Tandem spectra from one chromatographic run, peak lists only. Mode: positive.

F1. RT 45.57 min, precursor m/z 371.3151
# +++, above 30% of base peak
72.990; 91.084; 285.016; 286.979; 357.078
# ++, 5-30%
56.995; 73.987; 74.976; 83.102; 111.093; 129.043; 147.060; 147.964; 149.164; 270.803; 286.040; 355.132; 359.791

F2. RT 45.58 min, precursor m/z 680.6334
# +++, above 30% of base peak
680.634
# ++, 5-30%
312.329; 495.280; 514.809; 551.322; 556.790; 607.473; 662.572; 663.499
# +, below 5%
209.917; 388.767; 430.994; 472.949; 530.141; 551.663; 555.003; 662.020; 663.135

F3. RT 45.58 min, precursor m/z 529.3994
# +++, above 30% of base peak
102.037; 104.107; 184.068
# ++, 5-30%
84.991; 86.036; 103.114; 511.291
# +, below 5%
57.020; 123.039; 242.904; 305.036; 346.298; 411.235; 445.708; 494.535

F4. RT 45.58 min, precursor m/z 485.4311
# +++, above 30% of base peak
58.909; 102.098; 202.190
# ++, 5-30%
56.953; 85.109; 123.009; 181.037; 284.340; 302.163; 341.173; 356.876; 358.020; 358.438; 373.872; 401.366; 401.860; 429.870; 450.433

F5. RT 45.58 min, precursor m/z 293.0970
# +++, above 30% of base peak
123.087
# ++, 5-30%
56.975; 58.919; 68.961; 83.017; 95.098; 97.054; 104.979; 109.067; 148.973; 193.041; 197.061; 233.093; 237.012; 247.212; 257.084; 265.095; 275.130

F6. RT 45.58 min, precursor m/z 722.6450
# +++, above 30% of base peak
74.089
# ++, 5-30%
88.098; 101.982; 110.995; 146.939; 160.964; 184.025; 185.144; 320.098; 516.706; 530.461; 551.266; 557.468; 576.626; 598.588; 607.103; 686.564; 713.369

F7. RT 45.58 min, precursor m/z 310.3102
# +++, above 30% of base peak
57.014; 58.949; 101.092; 122.999
# ++, 5-30%
55.007; 60.028; 69.035; 83.064; 88.103; 97.130; 111.024; 114.105; 117.110; 125.051; 135.056; 181.032; 222.028; 293.286

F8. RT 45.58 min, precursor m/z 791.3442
# +++, above 30% of base peak
184.063; 314.372; 315.238
# ++, 5-30%
120.982; 495.396; 522.068; 590.920; 597.472; 651.451; 652.312; 775.439
# +, below 5%
83.114; 315.698; 483.134; 497.766; 508.518; 632.822; 731.299

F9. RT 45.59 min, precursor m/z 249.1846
# +++, above 30% of base peak
56.958; 58.970; 105.123; 194.126; 232.105
# ++, 5-30%
57.971; 79.000; 80.987; 88.032; 100.902; 118.107; 134.131; 138.161; 149.153; 190.156; 203.941; 206.092; 208.177

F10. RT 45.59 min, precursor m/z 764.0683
# +++, above 30% of base peak
88.062; 102.132
# ++, 5-30%
284.989; 287.170; 344.280; 425.202; 482.702; 483.935; 501.780; 510.753; 525.944; 537.830; 538.964; 549.285; 558.031; 621.099; 661.964; 747.083

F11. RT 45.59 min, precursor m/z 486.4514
# +++, above 30% of base peak
59.979; 102.036; 346.258
# ++, 5-30%
59.003; 60.990; 73.930; 88.125; 99.993; 123.093; 201.948; 203.242; 214.126; 375.189; 403.802; 442.408; 453.144; 454.990; 460.934

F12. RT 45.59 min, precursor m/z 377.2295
# +++, above 30% of base peak
336.227
# ++, 5-30%
72.990; 81.047; 84.966; 100.001; 107.015; 137.102; 148.940; 179.022; 185.154; 206.214; 223.184; 258.960; 299.915; 318.323; 335.244; 335.833; 336.799

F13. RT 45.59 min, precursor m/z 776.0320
# +++, above 30% of base peak
384.689; 426.813; 483.844; 510.903; 514.793; 542.969; 578.857; 605.996; 716.034
# ++, 5-30%
356.689; 400.794; 441.757; 469.004; 515.919; 526.772; 552.963; 564.842; 592.042

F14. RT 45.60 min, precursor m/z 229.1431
# +++, above 30% of base peak
100.057
# ++, 5-30%
54.897; 69.041; 88.079; 114.133; 115.080; 151.058
# +, below 5%
56.890; 73.032; 95.059; 97.039; 105.042; 107.999; 109.063; 187.242

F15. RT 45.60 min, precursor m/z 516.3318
# +++, above 30% of base peak
102.108
# ++, 5-30%
85.083; 88.089; 88.986; 119.048; 355.325
# +, below 5%
100.120; 109.051; 327.102; 330.396; 415.295; 424.184; 484.255

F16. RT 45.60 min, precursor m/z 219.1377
# +++, above 30% of base peak
100.035
# ++, 5-30%
55.030; 58.962; 101.039; 111.133; 112.040; 155.990; 174.108
# +, below 5%
55.923; 83.113; 83.949; 101.994; 129.012; 129.963; 154.993; 160.101; 161.974; 172.977

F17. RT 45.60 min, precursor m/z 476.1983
# +++, above 30% of base peak
88.095; 142.119; 148.965; 202.110; 223.153; 224.966; 227.080; 228.013; 239.066; 240.004; 241.034; 241.906; 296.902; 298.083; 301.191; 301.896; 372.030
# ++, 5-30%
167.993

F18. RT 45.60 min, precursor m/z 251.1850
# +++, above 30% of base peak
56.966; 58.934; 196.003; 233.999; 235.201
# ++, 5-30%
59.985; 98.915; 100.927; 102.098; 105.901; 138.083; 149.081; 162.111; 191.173; 206.058; 209.934; 224.143; 228.956

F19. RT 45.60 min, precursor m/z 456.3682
# +++, above 30% of base peak
102.088
# ++, 5-30%
74.055; 80.958; 88.076; 231.211; 231.989; 267.172; 358.691; 400.831
# +, below 5%
100.110; 112.994; 148.965; 189.188; 235.174; 271.206; 284.962; 287.033; 392.112

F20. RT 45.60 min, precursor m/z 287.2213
# +++, above 30% of base peak
69.084; 99.054; 111.071; 269.138
# ++, 5-30%
54.906; 56.940; 71.045; 81.113; 95.047; 109.084; 123.089; 124.972; 135.024; 147.035; 161.026; 175.143; 227.126; 229.062

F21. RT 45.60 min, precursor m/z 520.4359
# +++, above 30% of base peak
104.008; 183.995
# ++, 5-30%
74.018; 86.064; 87.995; 148.905; 159.057; 264.220; 299.223; 300.114; 416.035; 502.366
# +, below 5%
84.915; 132.912; 226.227; 239.139; 281.113; 289.043

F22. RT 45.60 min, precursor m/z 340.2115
# +++, above 30% of base peak
56.947; 69.017; 85.061; 97.039; 98.075; 102.026; 111.095; 182.091; 192.977; 210.193; 213.156; 221.077; 227.084; 249.128; 267.154; 277.237; 295.331
# ++, 5-30%
284.170

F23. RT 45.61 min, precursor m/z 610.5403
# +++, above 30% of base peak
355.033; 575.656
# ++, 5-30%
83.098; 85.029; 91.056; 221.111; 239.060; 285.128; 299.096; 311.334; 313.302; 326.065; 384.798; 415.098; 426.789; 469.145; 514.999; 542.916

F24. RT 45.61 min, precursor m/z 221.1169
# +++, above 30% of base peak
72.982; 73.990; 91.045; 92.017
# ++, 5-30%
58.045; 74.918; 86.971; 88.064; 95.110; 165.816; 180.093; 204.074; 208.088
# +, below 5%
56.944; 96.025; 137.030; 138.030; 194.179

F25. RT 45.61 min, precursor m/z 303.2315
# +++, above 30% of base peak
81.021; 98.987; 100.046; 102.031; 135.001; 149.049; 257.172; 285.078
# ++, 5-30%
56.928; 69.021; 71.097; 93.111; 109.144; 121.104; 174.993; 201.172; 213.990; 221.033

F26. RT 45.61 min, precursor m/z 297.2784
# +++, above 30% of base peak
225.034; 227.060
# ++, 5-30%
55.036; 69.021; 71.102; 72.987; 81.070; 83.062; 85.100; 93.041; 94.974; 97.036; 111.110; 139.032; 226.076; 229.075; 281.101; 282.936

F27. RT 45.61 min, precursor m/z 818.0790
# +++, above 30% of base peak
183.940; 552.961
# ++, 5-30%
184.904; 185.985; 299.081; 355.151; 356.817; 384.941; 423.489; 424.697; 469.033; 509.147; 526.059; 536.032; 553.277; 579.854; 595.794; 599.205

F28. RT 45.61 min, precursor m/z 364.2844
# +++, above 30% of base peak
56.936; 148.995; 149.965
# ++, 5-30%
57.952; 80.874; 89.099; 102.084; 122.095; 133.050; 136.155; 142.006; 151.095; 177.198; 194.838; 248.284; 254.095; 270.046; 317.102

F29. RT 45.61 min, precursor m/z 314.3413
# +++, above 30% of base peak
54.907; 81.031; 91.051; 91.995; 148.983; 149.920; 225.103
# ++, 5-30%
57.007
# +, below 5%
79.058; 88.065; 97.107; 100.104; 109.071; 111.061; 153.072; 224.187; 226.064

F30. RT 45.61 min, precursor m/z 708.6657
# +++, above 30% of base peak
83.877; 88.090; 102.057; 108.920; 184.018; 239.004; 269.042; 299.249; 353.005; 420.034; 483.007; 495.225; 528.933; 551.421; 557.854; 607.404; 645.676; 655.644

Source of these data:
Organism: Homo sapiens
Acquired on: Orbitrap Eclipse
Method: MS/MS in quadrupole linear ion trap
Material: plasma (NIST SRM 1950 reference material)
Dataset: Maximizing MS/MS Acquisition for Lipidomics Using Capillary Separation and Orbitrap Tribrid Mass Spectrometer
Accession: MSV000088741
